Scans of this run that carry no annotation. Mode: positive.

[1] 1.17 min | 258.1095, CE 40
60.0813 8
86.0968 15
98.9841 2
104.1071 100
105.1110 2
124.9998 22
184.0720 10
258.1091 36

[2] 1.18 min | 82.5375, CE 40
53.0028 2
55.0547 45
62.0242 36
63.0233 2
71.0295 100
72.0280 11
80.0346 5
80.0583 2

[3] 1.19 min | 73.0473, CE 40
53.0392 5
55.0184 5
55.0547 100
56.0503 7
56.0581 9
57.0338 4
58.0418 4
61.0109 13
62.0241 2
62.9903 3
71.0296 8
73.0473 60

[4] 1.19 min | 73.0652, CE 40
53.0391 4
55.0184 5
55.0547 100
56.0499 8
56.0581 8
57.0339 4
58.0419 4
61.0107 14
62.0244 5
62.9902 4
71.0295 11
73.0651 42

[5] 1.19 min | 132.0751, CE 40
86.0967 100
87.1003 7

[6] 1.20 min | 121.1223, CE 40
53.0392 31
65.0391 65
76.0223 36
79.0544 46
85.9465 37
91.0545 48
92.0584 33
93.0704 87
104.0575 100
105.0699 30

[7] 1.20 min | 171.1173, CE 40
69.9836 3
87.9939 4
88.9905 4
100.0760 4
106.0041 4
106.0734 3
107.0010 3
107.0793 3
112.0797 2
124.1060 18
125.1121 100
126.1143 7
129.0215 2
171.1170 5

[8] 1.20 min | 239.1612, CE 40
101.0101 7
136.0756 14
180.9033 11
239.1612 100

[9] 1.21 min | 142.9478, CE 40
70.4290 90
80.1633 100

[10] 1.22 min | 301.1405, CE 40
70.0658 7
79.9345 6
180.9025 8
301.1390 100

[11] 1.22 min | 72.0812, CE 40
53.0392 4
55.0184 3
55.0548 100
56.0500 2
57.0579 12
58.0420 2
61.0110 7
62.9904 2
72.0812 50

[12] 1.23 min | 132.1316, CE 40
86.0967 100
87.1003 8

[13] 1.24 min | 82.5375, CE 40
55.0548 51
62.0243 40
63.0233 3
71.0295 100
72.0282 14
80.0348 3
80.0580 2

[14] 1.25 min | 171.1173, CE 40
69.9835 2
70.9798 3
87.9936 3
88.9906 3
106.0729 3
107.0794 4
124.1056 17
125.1120 100
126.1156 7
171.1174 5

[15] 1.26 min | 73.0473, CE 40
53.0393 4
55.0186 3
55.0548 100
56.0501 9
56.0578 9
57.0340 4
58.0420 4
61.0109 14
62.0243 4
62.9901 5
71.0295 9
73.0472 62

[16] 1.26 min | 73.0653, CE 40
53.0391 4
55.0183 4
55.0547 100
56.0502 7
56.0575 7
57.0341 4
58.0418 4
61.0109 14
62.0242 4
62.9900 4
71.0292 9
73.0651 40

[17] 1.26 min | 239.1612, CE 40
136.0751 20
180.9020 8
239.1618 100

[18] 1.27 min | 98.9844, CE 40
79.0544 1
80.9740 2
81.0704 2
98.9844 100

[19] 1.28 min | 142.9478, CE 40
73.9551 76
98.0609 89
98.0967 100

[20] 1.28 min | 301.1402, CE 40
70.0655 7
180.9023 9
301.1386 100

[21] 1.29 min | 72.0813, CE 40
53.0390 3
55.0183 2
55.0548 100
57.0578 12
58.0416 2
61.0109 7
72.0812 42

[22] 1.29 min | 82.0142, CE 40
53.0028 4
53.0393 2
55.0548 52
56.9654 5
62.0243 36
71.0295 100
80.0345 3
80.0580 3
82.0142 9

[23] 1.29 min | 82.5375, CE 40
55.0547 50
62.0242 40
63.0232 5
71.0295 100
72.0283 12
80.0348 4

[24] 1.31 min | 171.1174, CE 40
87.9939 2
88.9901 2
106.0729 2
107.0792 4
124.1058 17
125.1120 100
126.1152 8
135.0740 2
171.1194 5

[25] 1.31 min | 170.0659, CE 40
68.9826 12
82.0137 3
86.9930 17
87.9938 2
100.0244 3
105.0033 15
106.0730 2
107.0791 4
110.0092 4
124.1059 19
125.1121 100
128.0192 9
135.0741 2
147.0507 3

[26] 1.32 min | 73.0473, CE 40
53.0391 5
55.0183 4
55.0547 100
56.0500 10
56.0580 8
57.0340 6
58.0419 3
61.0109 14
62.0245 2
62.9903 4
71.0293 10
73.0472 62

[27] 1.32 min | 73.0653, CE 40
53.0392 5
55.0184 4
55.0547 100
56.0502 8
56.0580 7
57.0342 5
58.0419 4
61.0108 13
62.0244 3
62.9903 4
71.0296 11
73.0652 44

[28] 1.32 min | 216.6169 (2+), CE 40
56.0501 11
70.0655 100
71.0689 10
72.0813 9
84.0809 40
85.0285 14
86.0965 9
104.0531 8
127.0866 15
129.1029 22
130.0859 13
147.1126 24
188.1063 23
278.1540 10

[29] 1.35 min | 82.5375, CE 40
53.0025 2
53.0389 3
55.0548 100
62.0243 36
63.0228 5
71.0295 95
72.0283 10
80.0353 2
80.0576 3

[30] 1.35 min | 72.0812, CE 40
53.0391 4
55.0183 2
55.0547 100
57.0578 13
61.0109 6
72.0811 49

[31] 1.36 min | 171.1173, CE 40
106.0733 2
107.0793 3
124.1058 18
125.1120 100
126.1154 8
171.1183 5

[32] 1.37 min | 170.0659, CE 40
68.9825 9
82.0140 2
86.9930 12
105.0033 9
106.0732 3
107.0794 3
110.0087 2
124.1057 19
125.1120 100
128.0193 6
147.0498 3

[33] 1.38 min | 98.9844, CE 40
58.9540 1
79.0545 1
80.9742 1
81.0703 2
98.9843 100

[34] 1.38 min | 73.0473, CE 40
53.0390 5
55.0183 4
55.0547 100
56.0502 10
56.0577 8
57.0339 5
58.0419 5
61.0108 15
62.0243 2
62.9902 5
71.0294 5
73.0472 71

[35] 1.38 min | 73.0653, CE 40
53.0391 4
55.0183 4
55.0547 100
56.0502 8
56.0579 8
57.0339 5
58.0419 4
61.0109 16
62.9900 5
71.0298 6
73.0651 43

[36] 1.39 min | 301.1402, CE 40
70.0659 17
84.0449 5
86.0969 8
152.0372 5
301.1398 100

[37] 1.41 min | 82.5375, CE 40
53.0392 3
55.0547 100
62.0243 23
63.0231 3
71.0295 66
72.0283 8
80.0581 3

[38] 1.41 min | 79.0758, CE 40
51.0236 8
52.4831 6
53.0391 100
56.9652 18
60.9867 13
61.0111 24
63.9982 42
77.0391 16

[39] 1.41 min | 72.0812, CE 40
53.0391 4
55.0184 4
55.0547 100
57.0579 13
58.0418 2
61.0109 9
62.9901 3
72.0812 49

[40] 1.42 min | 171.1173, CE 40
106.0731 3
107.0791 4
124.1058 18
125.1120 100
126.1154 9
135.0742 2
171.1182 5

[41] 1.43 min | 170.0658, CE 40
68.9826 6
86.9929 10
105.0034 7
106.0731 2
107.0793 3
110.0087 2
124.1058 20
125.1120 100
128.0193 4
135.0739 2

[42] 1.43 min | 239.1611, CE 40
73.0473 9
102.0560 6
136.0753 38
180.9028 9
182.0809 9
204.2525 7
239.1617 100

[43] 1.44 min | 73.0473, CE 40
53.0391 4
55.0184 5
55.0547 100
56.0501 10
56.0581 7
57.0341 5
58.0417 4
58.9950 2
61.0108 17
62.9903 5
71.0295 6
73.0472 79

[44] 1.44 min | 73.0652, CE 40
53.0393 5
55.0183 4
55.0547 100
56.0499 8
56.0580 6
57.0339 4
58.0418 4
61.0109 16
62.0243 3
62.9902 5
73.0652 38

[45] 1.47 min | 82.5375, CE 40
53.0028 3
53.0393 3
55.0548 100
62.0243 27
63.0237 5
71.0295 73
72.0280 9
80.0347 4
80.0581 6

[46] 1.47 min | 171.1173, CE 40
106.0732 2
107.0793 3
124.1057 17
125.1119 100
126.1153 8
135.0741 2
171.1176 6

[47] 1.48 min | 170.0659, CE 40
68.9825 4
86.9929 6
105.0034 5
106.0730 2
107.0793 3
124.1057 19
125.1119 100
128.0191 3
135.0741 2

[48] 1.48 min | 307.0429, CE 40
52.0411 12
76.0217 100
84.0445 33
116.0169 12
142.0307 14
162.0212 40
172.1564 11
175.0262 82
179.0488 75
233.0548 18

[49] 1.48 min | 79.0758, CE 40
51.0236 9
53.0027 9
53.0391 100
56.9653 20
60.9870 12
61.0110 21
63.9981 38
65.0502 6
71.6361 6
77.0389 25

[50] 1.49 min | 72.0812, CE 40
53.0392 4
55.0183 4
55.0548 100
57.0579 12
58.0418 2
61.0109 9
62.9899 3
72.0812 48

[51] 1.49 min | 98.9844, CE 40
55.0546 1
79.0544 1
80.9741 2
81.0703 3
98.9843 100

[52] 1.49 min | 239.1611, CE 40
70.0034 8
89.0606 9
136.0738 8
239.1611 100

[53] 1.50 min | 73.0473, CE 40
53.0391 4
55.0184 4
55.0547 100
56.0501 9
56.0579 7
57.0342 5
58.0420 4
61.0109 18
62.9900 3
71.0295 5
73.0472 78

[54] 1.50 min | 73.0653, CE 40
53.0391 4
55.0183 6
55.0547 100
56.0502 8
56.0579 8
57.0341 4
58.0417 3
61.0110 17
62.9900 5
71.0297 3
73.0652 45

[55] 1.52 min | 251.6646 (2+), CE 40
55.0550 18
72.0812 100
84.0812 55
98.9845 34
105.0343 11
110.0715 11
116.0705 14
120.0575 67
152.0464 42
163.0759 19
178.0985 12
270.0569 12
270.2180 11
385.2407 16

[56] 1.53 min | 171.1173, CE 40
106.0731 2
107.0793 3
124.1058 17
125.1120 100
126.1154 8
135.0738 2
171.1174 5

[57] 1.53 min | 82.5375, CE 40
53.0027 2
53.0389 4
55.0547 100
62.0243 28
63.0230 3
71.0295 73
72.0283 10
80.0345 3
80.0575 5

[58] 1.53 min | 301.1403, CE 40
70.0344 6
70.0655 11
137.0462 10
301.1388 100

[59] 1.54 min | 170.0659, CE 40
68.9826 3
86.9930 4
105.0034 3
106.0731 2
107.0792 3
124.1057 20
125.1120 100
135.0740 2

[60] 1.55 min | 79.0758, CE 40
51.0235 13
53.0027 12
53.0391 100
56.9653 30
60.9871 13
61.0110 24
63.9981 40
77.0389 27

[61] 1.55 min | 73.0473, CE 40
53.0393 4
55.0183 4
55.0547 100
56.0499 8
56.0579 7
57.0339 4
58.0419 3
61.0109 17
62.0246 2
62.9902 5
71.0295 4
73.0472 71

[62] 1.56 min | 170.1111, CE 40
86.9930 2
106.0732 2
107.0793 3
124.1058 19
125.1120 100
135.0740 2

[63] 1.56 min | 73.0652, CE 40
53.0393 4
55.0183 3
55.0548 100
56.0500 8
56.0579 7
57.0341 4
58.0422 2
61.0109 15
62.9901 4
71.0296 5
73.0652 40

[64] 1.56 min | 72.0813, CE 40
53.0391 4
55.0184 4
55.0547 100
57.0578 11
58.0417 2
61.0109 10
62.9901 2
72.0812 48

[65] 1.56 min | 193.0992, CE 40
58.0659 33
84.9600 28
135.0446 76
165.0063 29
170.9141 37
188.9255 31
193.0992 100

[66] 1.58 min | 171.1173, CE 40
106.0730 3
107.0792 4
124.1057 17
125.1119 100
126.1153 8
135.0738 2
171.1171 6

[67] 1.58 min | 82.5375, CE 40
53.0392 4
55.0548 100
62.0243 31
63.0231 4
71.0295 97
72.0280 12
80.0351 3
80.0583 6

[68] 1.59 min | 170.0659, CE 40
106.0731 3
107.0793 4
124.1058 19
125.1119 100
135.0738 2

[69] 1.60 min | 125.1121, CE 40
94.0732 1
95.0794 1
96.0876 1
97.0951 4
98.1014 3
105.0668 3
106.0730 15
107.0791 14
108.0849 3
125.1119 100

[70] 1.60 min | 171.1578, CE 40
106.0731 3
107.0793 4
124.1058 18
125.1120 100
126.1154 8
135.0739 2

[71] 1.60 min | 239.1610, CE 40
68.9824 46
73.0467 13
86.0093 17
86.9931 34
105.0034 23
124.1056 16
125.1117 59
136.0770 16
239.1578 100

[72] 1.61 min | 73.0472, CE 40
53.0392 5
55.0183 4
55.0547 100
56.0500 8
56.0581 6
57.0341 5
58.0419 4
61.0109 17
62.0241 3
62.9902 6
71.0295 7
73.0472 72

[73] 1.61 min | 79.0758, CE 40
51.0234 19
53.0028 9
53.0391 100
56.9651 13
60.9872 8
61.0112 21
63.9982 30
77.0390 43

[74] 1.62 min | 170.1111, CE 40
106.0731 3
107.0793 4
124.1058 20
125.1119 100
135.0739 2

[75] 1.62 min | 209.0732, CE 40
70.0657 81
76.9346 41
88.0766 61
106.0866 100
107.8600 38
149.0240 84
185.9725 75

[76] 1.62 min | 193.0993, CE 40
84.9600 12
135.0442 45
170.9135 33
188.9245 11
193.0974 100

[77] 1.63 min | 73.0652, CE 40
53.0390 4
55.0183 5
55.0547 100
56.0500 6
56.0578 7
57.0340 5
58.0417 4
61.0109 16
62.9904 6
71.0296 6
73.0652 42

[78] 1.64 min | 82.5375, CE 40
53.0392 4
55.0548 100
62.0243 36
63.0231 4
71.0295 95
72.0277 11
80.0345 5
80.0581 8

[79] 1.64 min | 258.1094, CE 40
60.0814 7
71.0736 3
86.0966 16
98.9845 2
104.1071 100
124.9995 21
184.0729 13
216.7476 4
258.1090 39

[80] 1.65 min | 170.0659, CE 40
106.0731 3
107.0793 4
124.1058 20
125.1119 100
135.0739 2

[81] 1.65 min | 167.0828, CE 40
104.0576 7
120.0807 18
121.0840 100
122.0874 4
132.0522 3

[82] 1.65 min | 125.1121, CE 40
79.0513 1
80.0578 1
94.0734 1
95.0793 1
96.0878 1
97.0951 4
98.1013 4
105.0669 3
106.0731 16
107.0791 15
108.0848 3
125.1120 100

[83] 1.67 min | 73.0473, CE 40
53.0390 5
55.0186 4
55.0548 100
56.0501 6
56.0578 7
57.0339 5
58.0418 5
61.0109 15
62.9901 4
71.0296 6
73.0472 71

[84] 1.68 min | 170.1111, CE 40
106.0732 3
107.0793 4
124.1058 20
125.1120 100
135.0739 2

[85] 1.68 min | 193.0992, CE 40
58.0658 17
84.9603 19
123.1139 17
134.9871 16
135.0438 60
170.9140 41
188.9251 24
193.0969 100

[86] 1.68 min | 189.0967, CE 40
68.9826 56
69.9835 8
72.0810 4
86.0971 5
86.9930 100
87.9940 11
105.0033 67
106.0043 7
107.0490 3
123.0139 7
147.0503 29
148.0510 7
165.0615 6

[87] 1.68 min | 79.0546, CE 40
51.0234 9
53.0029 3
53.0391 42
55.0185 2
56.9652 7
61.0109 8
63.9979 9
77.0390 26
79.0546 100

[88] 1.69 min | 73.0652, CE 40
53.0391 5
55.0183 3
55.0548 100
56.0501 5
56.0580 6
57.0341 4
58.0418 4
61.0109 17
62.0242 3
62.9903 4
71.0295 7
73.0652 41

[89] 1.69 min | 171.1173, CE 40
106.0731 3
107.0792 3
124.1058 17
125.1120 100
126.1154 7
135.0740 2
171.1171 5

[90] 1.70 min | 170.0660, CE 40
106.0732 3
107.0793 3
124.1059 20
125.1120 100
135.0740 2

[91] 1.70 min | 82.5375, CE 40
53.0029 2
53.0390 3
55.0548 87
62.0243 35
63.0232 5
71.0296 100
72.0281 12
80.0345 5
80.0584 4

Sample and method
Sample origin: Homo sapiens
MS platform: Thermo Orbitrap Exploris 120
Method: positive ion mode, C18
Material: whole blood
Run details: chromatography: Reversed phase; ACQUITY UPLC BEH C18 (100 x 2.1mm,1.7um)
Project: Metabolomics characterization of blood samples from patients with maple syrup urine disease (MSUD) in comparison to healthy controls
